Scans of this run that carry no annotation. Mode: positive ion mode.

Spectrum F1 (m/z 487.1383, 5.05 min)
strong (>30%): 441.1314 397.1400 349.1200
medium (5-30%): 441.2582 348.1073 323.0925
weak (<5%): 261.1001 137.0616

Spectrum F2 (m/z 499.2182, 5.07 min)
strong (>30%): 499.2196
medium (5-30%): 463.1027 395.1818 367.1296 309.1211
weak (<5%): 399.1729 295.1075 209.0753 151.0754 149.0545

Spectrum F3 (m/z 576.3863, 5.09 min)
strong (>30%): 576.3839
medium (5-30%): 548.3644 463.2952 350.2153 346.2368 251.1463 237.1264 223.1586 178.1360 110.0726

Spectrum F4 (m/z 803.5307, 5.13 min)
strong (>30%): 803.5360
medium (5-30%): 786.5208 786.4930 673.4335 574.3604 556.3347 508.3526 457.2840 360.2233 344.1999

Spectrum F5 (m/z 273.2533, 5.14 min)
strong (>30%): 228.2012 211.1654 193.1620 175.1492 95.0858 46.0672
medium (5-30%): 133.0983 109.1004 81.0718

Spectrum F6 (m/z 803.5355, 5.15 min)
strong (>30%): 803.5399 786.5098 673.4205
medium (5-30%): 786.5373 741.1083 655.4194 574.3481 556.3489 475.2898 461.2764

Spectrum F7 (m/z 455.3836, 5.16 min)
strong (>30%): 228.1928 175.1466
medium (5-30%): 353.1317 211.1707 193.1630 109.0953 95.0872

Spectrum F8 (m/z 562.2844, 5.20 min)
strong (>30%): 545.2570 173.0791
medium (5-30%): 545.2299 481.2464 473.2015 345.1525 227.1174 155.0677
weak (<5%): 111.0408

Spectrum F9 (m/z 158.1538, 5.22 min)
strong (>30%): 158.1523 102.0889 57.0724 41.0419
medium (5-30%): 84.9589 46.0303 41.0477

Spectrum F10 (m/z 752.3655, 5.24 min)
strong (>30%): 752.3729
medium (5-30%): 717.4415 615.2567 525.2083 431.1827 423.1840 345.1537 259.1218 155.0710
weak (<5%): 69.0335

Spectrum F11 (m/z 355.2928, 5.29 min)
strong (>30%): 293.2141 292.2311
medium (5-30%): 277.2112 275.1996 233.1943 137.0989 135.1207 133.1055 109.0674 73.0477

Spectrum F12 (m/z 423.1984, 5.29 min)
strong (>30%): 388.2749

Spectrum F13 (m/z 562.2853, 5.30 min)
strong (>30%): 562.2935 545.2571 173.0806
medium (5-30%): 545.2919 373.1837 353.2178 345.1489 227.1293 155.0712 111.0428

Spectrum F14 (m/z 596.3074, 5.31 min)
strong (>30%): 441.1778 409.1671 357.1226 339.1193 327.1209 317.1356 307.0963 233.0793 215.0681
medium (5-30%): 147.0436

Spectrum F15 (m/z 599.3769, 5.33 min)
strong (>30%): 305.1754 287.1634 277.2008 167.0403
medium (5-30%): 323.1824 269.1525 259.1920 223.1726 207.0663 189.0593

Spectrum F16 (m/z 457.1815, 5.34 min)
strong (>30%): 355.1171 323.0967 279.1256 179.0691 151.0382
medium (5-30%): 223.0564 196.0713 162.0667 137.0601 91.0569

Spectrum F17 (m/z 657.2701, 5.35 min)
strong (>30%): 657.2678
medium (5-30%): 467.1990
weak (<5%): 557.2076 553.2321 385.1530 281.1063 281.0893

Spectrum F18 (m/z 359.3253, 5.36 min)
strong (>30%): 296.2589 279.2309 46.0688
medium (5-30%): 278.2411 261.2246 153.1247 131.0893 109.0995 93.0677 67.0566

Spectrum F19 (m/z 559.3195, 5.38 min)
strong (>30%): 559.3223
medium (5-30%): 550.8293 550.2892 541.3063 541.2333 537.2957 499.1505 173.0784 117.0918
weak (<5%): 121.0276

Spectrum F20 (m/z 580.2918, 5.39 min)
strong (>30%): 580.2885 359.1731 287.1498 221.1082 69.0361
medium (5-30%): 409.1548 177.0571 169.0852 155.0730 69.0330

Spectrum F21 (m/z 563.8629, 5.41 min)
strong (>30%): 555.3509 488.1196 86.0977 72.0840
medium (5-30%): 555.3264 472.1289 185.1252 115.0851

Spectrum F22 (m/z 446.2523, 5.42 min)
strong (>30%): 446.2491 387.1715 121.0665 105.0707 60.0829
medium (5-30%): 303.1096 147.0710 43.0196

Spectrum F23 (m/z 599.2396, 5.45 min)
strong (>30%): 406.1522 346.1238 286.0944 226.0667 105.0702
medium (5-30%): 425.1286 406.6512 257.0337 185.0101 166.0387

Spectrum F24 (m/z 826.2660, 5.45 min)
strong (>30%): 826.2563 441.1022 389.1805 388.1861 380.0541 260.0095 105.0678
medium (5-30%): 387.1976 290.0286 121.0627

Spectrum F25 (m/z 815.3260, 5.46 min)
strong (>30%): 815.3218
medium (5-30%): 557.2066 453.1809 429.1398 428.1377 427.1313 387.1732 281.0882
weak (<5%): 428.1623 105.0701

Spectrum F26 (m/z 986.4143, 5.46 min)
strong (>30%): 600.2332 599.7346 406.6542 406.1535
medium (5-30%): 599.2443 583.3621 470.2787 407.1596 346.1215 286.0905

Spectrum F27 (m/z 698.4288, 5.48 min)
strong (>30%): 312.2502 295.2266 294.2423 277.2160 105.0712
medium (5-30%): 404.2093 387.1865 387.1711 311.2438 259.2079

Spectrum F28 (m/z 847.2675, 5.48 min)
strong (>30%): 461.1005
medium (5-30%): 811.3444 811.3001 654.2025 425.1410 425.1180 409.1731 245.0471
weak (<5%): 461.1326 461.0734

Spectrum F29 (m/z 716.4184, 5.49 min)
strong (>30%): 404.2040 387.1757 105.0697
medium (5-30%): 409.1592 330.2490 312.2545 294.2429 267.1206 147.0666 121.0635

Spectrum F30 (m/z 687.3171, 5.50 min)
strong (>30%): 409.1600
medium (5-30%): 669.3990 506.3239 471.1337 407.2603 294.1808

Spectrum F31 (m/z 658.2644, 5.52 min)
strong (>30%): 341.1190 177.0526 145.0300
medium (5-30%): 658.2556 330.1723 275.1093 273.1170 267.0945 131.0488 111.0504

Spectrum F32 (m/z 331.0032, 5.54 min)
strong (>30%): 98.9847
medium (5-30%): 296.2633 296.2415 279.2372 163.0749 134.0678 133.1046 133.0632 105.0719 91.0540

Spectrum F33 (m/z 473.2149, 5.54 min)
strong (>30%): 357.1305 339.1184 307.1097 307.0923 215.0688 193.0868 161.0624 137.0596
medium (5-30%): 321.1120 163.0786

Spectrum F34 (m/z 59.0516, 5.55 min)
strong (>30%): 43.0216
medium (5-30%): 59.0515 53.0047 44.0286 42.0155
weak (<5%): 54.0132

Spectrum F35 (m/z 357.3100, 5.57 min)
strong (>30%): 294.2295 277.2240
medium (5-30%): 259.1989 175.1431 149.1302 147.1198 123.1139 109.1031 67.0565 46.0660

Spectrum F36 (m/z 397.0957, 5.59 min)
strong (>30%): 397.0954 295.0706
medium (5-30%): 265.0558 85.0688
weak (<5%): 201.0197

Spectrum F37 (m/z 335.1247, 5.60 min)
strong (>30%): 335.1256
weak (<5%): 84.9615

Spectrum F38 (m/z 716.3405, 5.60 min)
strong (>30%): 387.1837 330.1677 105.0705
medium (5-30%): 698.3904 404.2086 342.0732 330.1967 121.0650

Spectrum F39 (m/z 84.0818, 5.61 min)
strong (>30%): 42.0376
medium (5-30%): 43.0574 41.0414
weak (<5%): 68.0483

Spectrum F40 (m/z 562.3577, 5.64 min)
strong (>30%): 545.2538 425.1863 323.1276 173.0806
medium (5-30%): 442.2937 323.1075 263.1047 257.1585 185.1645 86.0975

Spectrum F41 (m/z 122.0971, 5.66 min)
strong (>30%): 122.0944 107.0729 106.0660
medium (5-30%): 120.0803 92.0473 79.0546 78.0335 77.0395 53.0403 51.0245

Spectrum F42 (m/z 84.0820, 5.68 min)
strong (>30%): 42.0363
medium (5-30%): 43.0577 41.0411
weak (<5%): 57.9351

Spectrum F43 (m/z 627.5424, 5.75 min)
strong (>30%): 318.2989
medium (5-30%): 274.2770 256.2602

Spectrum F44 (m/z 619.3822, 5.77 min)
strong (>30%): 305.1747 287.1635
medium (5-30%): 323.1867 297.2050 274.2721 269.1528 261.1841 189.0539 167.0331 163.0752

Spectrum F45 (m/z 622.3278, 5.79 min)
strong (>30%): 485.2177 383.1479
medium (5-30%): 368.1282 353.1051 351.1209 308.1071 274.2719
weak (<5%): 336.1037 291.1002 229.0821

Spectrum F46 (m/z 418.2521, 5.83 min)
strong (>30%): 418.2578 401.2288 401.2165 329.1578 201.1109 132.1010 129.0587 111.0474
medium (5-30%): 183.1043 46.0681

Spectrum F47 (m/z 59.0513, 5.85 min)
strong (>30%): 43.0205
medium (5-30%): 42.0138 41.0412

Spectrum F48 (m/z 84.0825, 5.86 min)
strong (>30%): 42.0366 41.0413
medium (5-30%): 43.0567

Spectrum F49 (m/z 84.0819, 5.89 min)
strong (>30%): 42.0366
medium (5-30%): 43.0575 41.0422

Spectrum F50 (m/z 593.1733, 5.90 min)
strong (>30%): 593.1723 505.1453 230.2478
medium (5-30%): 533.1536 477.1416
weak (<5%): 355.0583

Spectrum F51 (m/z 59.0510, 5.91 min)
strong (>30%): 43.0204
medium (5-30%): 42.0118 41.0423

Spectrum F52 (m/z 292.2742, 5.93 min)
strong (>30%): 292.2742 244.2548
medium (5-30%): 274.2674 243.2543 242.2489 118.0851 89.0810 88.0758 75.0637 57.0714

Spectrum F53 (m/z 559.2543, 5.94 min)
strong (>30%): 355.1176 327.1224 290.2698 151.0387
medium (5-30%): 559.2461 291.2741 231.0647 203.0677 199.0380 137.0600

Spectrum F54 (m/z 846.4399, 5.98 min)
strong (>30%): 415.2097
medium (5-30%): 432.2379 281.1386 135.0804 119.0857

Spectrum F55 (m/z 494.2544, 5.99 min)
strong (>30%): 119.0866 80.0512
medium (5-30%): 415.2111 135.0811

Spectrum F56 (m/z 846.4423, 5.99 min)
strong (>30%): 415.2101
medium (5-30%): 432.2376 281.1389 135.0811 119.0858

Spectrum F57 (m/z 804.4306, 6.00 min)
strong (>30%): 415.2095 119.0852
medium (5-30%): 432.2355 281.1382 135.0802
weak (<5%): 80.0494

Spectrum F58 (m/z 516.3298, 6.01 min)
strong (>30%): 102.1273
medium (5-30%): 453.1409 382.0760 248.0014 187.0423 135.0813 124.9924 119.0848 102.0903
weak (<5%): 289.0677

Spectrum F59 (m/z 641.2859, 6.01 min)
strong (>30%): 434.1830 367.1474 300.1103
medium (5-30%): 453.1641 434.6851 391.1028 233.0755 227.0837 166.0377 119.0861

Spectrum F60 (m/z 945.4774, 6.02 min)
strong (>30%): 531.2713
medium (5-30%): 415.2084 411.1786 397.2045 263.1274 119.0858
weak (<5%): 307.1183 133.0642

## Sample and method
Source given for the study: unidentified soil organisms
Mass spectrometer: TripleTOF 5600
Study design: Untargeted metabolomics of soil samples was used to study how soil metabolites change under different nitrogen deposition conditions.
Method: positive mode, TripleTOF 5600
Material: soil
Project: Nitrogen deposition soil samples
